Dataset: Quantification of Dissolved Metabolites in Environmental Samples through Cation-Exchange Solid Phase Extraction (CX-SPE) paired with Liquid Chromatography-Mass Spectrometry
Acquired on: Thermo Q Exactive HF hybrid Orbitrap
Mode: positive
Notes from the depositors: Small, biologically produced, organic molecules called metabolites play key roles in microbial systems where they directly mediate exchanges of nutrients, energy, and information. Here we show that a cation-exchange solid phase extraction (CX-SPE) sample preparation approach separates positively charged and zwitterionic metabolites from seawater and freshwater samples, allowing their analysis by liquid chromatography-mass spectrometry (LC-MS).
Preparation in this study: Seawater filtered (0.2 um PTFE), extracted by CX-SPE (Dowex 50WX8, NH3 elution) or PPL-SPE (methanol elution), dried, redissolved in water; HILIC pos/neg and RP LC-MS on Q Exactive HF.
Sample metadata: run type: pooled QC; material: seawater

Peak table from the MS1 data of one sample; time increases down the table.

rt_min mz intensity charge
16.55 193.002 9.3e4 -
16.55 105.045 4.9e4 -
16.55 216.980 2.0e4 -
16.57 202.964 1.7e4 -
16.60 139.988 1.1e5 -
16.60 178.987 8.0e4 -
16.60 214.984 5.1e4 -
16.60 194.998 3.6e4 -
16.60 200.969 3.5e4 -
16.60 232.912 2.9e4 -
16.60 270.909 1.9e4 -
16.60 213.094 1.7e4 -
16.60 296.045 1.6e4 -
16.60 188.129 1.6e4 -
16.62 230.917 7.9e4 -
16.62 210.930 3.4e4 -
16.62 232.998 2.4e4 -
16.62 167.997 1.7e4 -
16.62 180.992 1.5e4 -
16.64 172.976 1.6e4 -
16.65 91.042 1.4e4 -
16.67 186.953 4.3e4 -
16.67 312.276 1.6e4 -
16.67 265.104 1.5e4 -
16.67 167.987 1.4e4 -
16.68 254.980 3.0e4 -
16.70 380.901 1.5e4 -
16.72 141.984 4.3e4 -
16.72 166.966 1.5e4 -
16.73 212.212 3.9e4 -
16.73 224.946 1.7e4 -
16.75 126.970 5.6e4 -
16.75 165.991 3.0e4 -
16.77 133.097 6.8e4 -
16.77 169.002 2.6e4 -
16.78 250.025 4.4e4 -
16.80 156.991 9.1e4 -
16.80 115.965 5.0e4 -
16.80 117.960 1.6e4 -
16.82 180.982 3.7e4 -
16.83 190.163 1.7e4 -
16.91 396.917 3.0e4 -
16.95 140.127 1.6e4 -
17.05 244.933 3.3e4 -
17.11 400.888 6.9e4 -
17.13 108.045 1.5e4 -
17.15 112.062 4.2e4 -
17.15 184.889 2.8e4 -
17.15 97.052 1.5e4 -
17.16 120.081 1.4e4 -
17.21 176.140 1.8e4 -
17.24 422.870 3.7e4 -
17.24 304.900 2.7e4 -
17.26 515.988 1.4e4 -
17.28 61.068 3.8e4 -
17.28 391.961 1.7e4 -
17.29 210.197 1.7e4 -
17.33 268.250 1.5e4 -
17.38 536.166 1.5e4 -
17.43 130.098 1.4e4 -
17.44 184.181 3.7e4 -
17.48 67.042 1.5e4 -
17.49 202.181 2.0e4 -
17.52 424.865 1.5e4 -
17.52 213.094 1.5e4 -
17.64 140.107 1.4e4 -
17.69 382.878 2.9e4 -
17.69 171.102 1.6e4 -
17.76 152.048 1.5e4 -
17.77 266.915 3.1e4 -
17.85 397.399 1.5e4 -
17.85 150.103 1.4e4 -
17.89 141.139 2.4e4 -
17.89 399.892 2.1e4 -
17.89 137.071 1.8e4 -
17.89 464.842 1.4e4 -
17.92 105.045 3.8e4 -
17.94 193.095 1.5e4 -
17.97 322.911 4.7e4 -
17.97 193.134 1.6e4 -
18.00 105.045 3.9e4 -
18.00 344.893 2.9e4 -
18.02 296.045 2.4e4 -
18.02 168.069 1.4e4 -
18.05 401.888 1.9e4 -
18.07 108.045 1.5e4 -
18.07 97.051 1.5e4 -
18.09 404.860 1.6e4 -
18.12 321.914 1.5e4 -
18.12 223.978 1.4e4 -
18.13 450.342 1.6e4 -
18.18 113.091 1.4e4 -
18.25 506.853 1.6e4 -
18.25 131.118 1.4e4 -
18.27 412.390 1.5e4 -
18.33 165.103 1.5e4 -
18.35 128.071 1.6e4 -
18.36 401.004 1.8e4 -
18.36 212.982 1.5e4 -
18.38 366.875 1.9e4 -
